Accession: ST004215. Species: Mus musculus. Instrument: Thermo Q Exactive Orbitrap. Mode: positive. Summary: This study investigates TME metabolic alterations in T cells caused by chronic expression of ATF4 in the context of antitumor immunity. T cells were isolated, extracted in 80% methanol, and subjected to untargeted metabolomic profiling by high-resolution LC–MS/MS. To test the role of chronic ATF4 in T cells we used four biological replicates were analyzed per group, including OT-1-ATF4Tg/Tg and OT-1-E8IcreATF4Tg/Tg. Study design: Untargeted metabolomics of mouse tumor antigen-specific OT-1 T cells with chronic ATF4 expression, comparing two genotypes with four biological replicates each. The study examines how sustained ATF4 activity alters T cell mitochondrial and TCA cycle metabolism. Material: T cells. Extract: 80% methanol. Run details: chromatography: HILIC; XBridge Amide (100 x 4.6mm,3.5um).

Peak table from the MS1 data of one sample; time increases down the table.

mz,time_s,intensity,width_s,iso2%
155.0538,419,2.3e4,7,-
140.0703,419,2.0e4,62,-
230.9161,419,1.7e4,16,-
251.1499,419,1.6e4,14,-
319.1356,420,3.3e5,12,-
379.1357,420,2.5e5,10,-
178.1224,420,2.1e5,24,-
246.1696,420,1.7e5,19,-
112.0504,420,4.9e4,62,-
358.3005,420,4.2e4,14,-
255.2063,420,2.6e4,9,-
159.0764,420,2.4e4,50,-
193.1333,420,1.8e4,47,-
178.1336,422,2.2e5,10,-
247.1662,422,5.9e4,21,-
297.1535,422,5.6e4,10,-
388.2532,422,3.2e4,23,-
165.1134,422,3.0e4,43,-
228.0975,422,2.0e4,12,-
168.0922,422,1.7e4,14,-
335.1094,424,4.6e5,10,-
216.0976,424,1.8e5,10,-
236.1488,424,1.3e5,16,-
393.1725,424,1.0e5,19,-
176.1643,424,8.2e4,7,-
185.1282,424,7.1e4,38,-
231.1238,424,5.6e4,17,-
115.1230,424,4.7e4,23,-
167.0813,424,4.5e4,57,-
228.1954,424,4.4e4,85,-
172.1329,424,4.1e4,38,-
136.1120,424,2.0e4,19,-
212.1642,424,1.9e4,24,-
163.0266,424,1.8e4,47,-
135.0844,424,1.8e4,19,-
161.1071,424,1.6e4,17,-
353.1158,426,2.9e5,12,-
166.9505,426,2.8e5,16,-
158.1174,426,9.0e4,23,-
237.1957,426,8.1e4,10,-
137.1071,426,6.9e4,14,-
203.1024,426,6.4e4,10,-
168.9486,426,4.1e4,16,-
222.1122,426,3.8e4,26,-
160.1330,426,2.7e4,22,-
228.8126,426,2.4e4,9,-
152.9747,426,2.2e4,9,-
210.1234,426,2.1e4,31,-
132.0610,426,2.0e4,45,-
284.1698,426,1.9e4,10,-
164.1280,426,1.9e4,14,-
210.0871,426,1.6e4,17,-
154.8802,426,1.6e4,14,-
150.9766,427,3.1e5,16,-
135.0026,427,9.8e4,16,-
316.1748,427,6.1e4,9,-
172.0959,427,5.3e4,21,-
289.1864,427,4.7e4,12,-
216.1591,427,3.7e4,21,-
246.7837,427,3.6e4,38,-
391.0717,427,3.6e4,10,-
157.1333,427,3.0e4,164,-
244.7864,427,2.6e4,36,-
230.8097,427,2.0e4,24,-
244.1186,427,1.8e4,22,-
253.1278,429,1.7e5,12,-
160.0966,429,1.2e5,12,-
253.1907,429,7.2e4,10,-
170.8541,429,5.8e4,42,-
311.1806,429,5.2e4,10,-
132.0834,429,3.3e4,23,-
146.1541,429,2.6e4,17,-
184.1330,429,1.7e4,12,-
414.2144,431,2.0e5,7,-
257.2219,431,1.0e5,10,-
98.9187,431,6.7e4,85,-
768.5357,431,6.7e4,12,-
445.2324,431,5.9e4,16,-
449.3475,431,5.3e4,5,-
398.2407,431,5.1e4,40,-
136.0866,431,4.2e4,10,-
118.0827,431,3.7e4,16,-
241.2634,431,3.7e4,19,-
271.2375,431,3.6e4,7,-
186.8280,431,3.6e4,43,-
144.1129,431,2.8e4,12,-
192.0030,431,2.7e4,7,-
213.1130,431,2.5e4,50,-
299.2323,431,2.1e4,9,-
170.0809,432,2.4e4,21,-
185.0211,432,1.6e4,31,-
209.1017,434,1.9e5,9,-
242.0994,434,1.5e5,9,-
258.0735,434,1.2e5,9,-
278.1704,434,9.3e4,9,-
190.1435,434,6.6e4,21,-
166.0514,434,5.7e4,60,-
280.0552,434,5.7e4,7,-
296.0292,434,4.8e4,7,-
132.1190,434,4.0e4,28,-
202.1435,434,2.3e4,90,-
132.0968,436,1.9e5,52,-
226.1281,436,1.7e5,9,-
267.1546,436,1.3e5,7,-
118.0817,436,4.2e4,47,-
166.0919,436,2.1e4,31,-
431.3865,436,1.6e4,19,-
174.1487,438,1.0e5,10,-
130.0974,438,3.4e4,26,-
168.1016,438,2.8e4,10,-
168.0766,438,2.5e4,134,-
240.0651,438,1.8e4,23,-
241.0491,439,3.0e5,55,-
222.0546,439,2.4e5,59,-
218.9429,439,2.2e5,31,-
200.0227,439,1.8e5,55,-
225.0716,439,1.8e5,48,-
206.0771,439,1.5e5,62,18
114.8926,439,1.3e5,42,-
202.9690,439,1.1e5,31,-
234.9167,439,1.0e5,33,-
237.9785,439,9.3e4,33,-
222.0050,439,7.9e4,35,-
402.2114,439,7.8e4,10,-
183.0612,439,7.4e4,59,-
415.2178,439,5.1e4,19,-
219.1336,439,4.6e4,29,-
199.0387,439,4.3e4,55,-
206.0271,439,3.8e4,35,-
262.9772,439,3.6e4,28,-
220.9409,439,3.6e4,40,-
224.0876,439,3.4e4,52,-
186.9951,439,2.9e4,29,-
409.1824,439,2.9e4,43,-
278.9515,439,2.9e4,26,-
321.1303,439,2.7e4,24,-
184.1208,439,2.4e4,36,-
196.9520,439,2.4e4,29,-
236.9149,439,2.3e4,28,-
168.1469,439,2.3e4,47,-
124.0238,439,2.1e4,50,-
199.0009,439,2.0e4,29,-
213.9340,439,1.9e4,9,-
146.1174,441,7.1e4,16,-
153.0899,441,4.5e4,24,-
172.8512,441,3.5e4,40,-
183.1238,441,3.1e4,38,-
188.8252,441,3.0e4,40,-
227.0693,441,2.6e4,50,-
116.8907,441,2.0e4,36,-
137.9482,441,1.7e4,31,-
112.8956,443,4.8e5,48,-
96.9217,443,2.2e5,55,-
318.1904,443,1.2e5,9,-
255.2063,443,1.2e5,12,-
184.0452,443,7.3e4,59,-
123.0916,443,6.2e4,14,-
140.0014,443,6.2e4,57,-
61.0286,443,6.2e4,148,-
213.1958,443,4.0e4,14,-
243.2062,443,3.8e4,9,-
210.1001,443,3.7e4,28,-
365.1562,443,2.7e4,29,-
117.1135,443,2.7e4,29,-
190.1798,443,2.6e4,7,-
121.9743,443,2.5e4,21,-
453.2088,443,2.5e4,24,-
294.9286,443,2.4e4,26,-
217.1044,443,2.3e4,7,-
154.8801,443,1.9e4,10,-
140.0699,443,1.8e4,28,-
195.9681,443,1.8e4,12,-
121.9694,443,1.7e4,21,-
136.1119,445,8.6e4,16,-
146.1600,445,6.9e4,19,-
166.0795,445,4.0e4,138,-
270.1096,445,3.0e4,14,-
286.2482,445,2.9e4,42,-
96.9276,445,2.7e4,24,-
255.1698,445,2.2e4,10,-
153.1383,445,2.0e4,17,-
162.8992,445,1.9e4,21,-
116.1069,446,1.0e5,12,-
161.9925,446,2.4e4,43,-
168.0916,446,1.9e4,48,-
262.7577,446,1.9e4,24,-
239.2114,448,2.5e5,10,-
205.0968,448,2.1e5,17,-
203.0313,448,1.0e5,7,-
475.3633,448,9.2e4,12,-
276.1258,448,6.8e4,7,-
187.0574,448,5.1e4,5,-
121.0840,448,4.9e4,450,-
182.1021,448,4.9e4,7,-
137.9435,448,3.4e4,38,-
188.0700,448,3.4e4,19,-
130.0651,448,3.3e4,264,-
196.9611,448,1.9e4,17,-
223.0580,448,1.9e4,45,-
242.1746,448,1.9e4,19,-
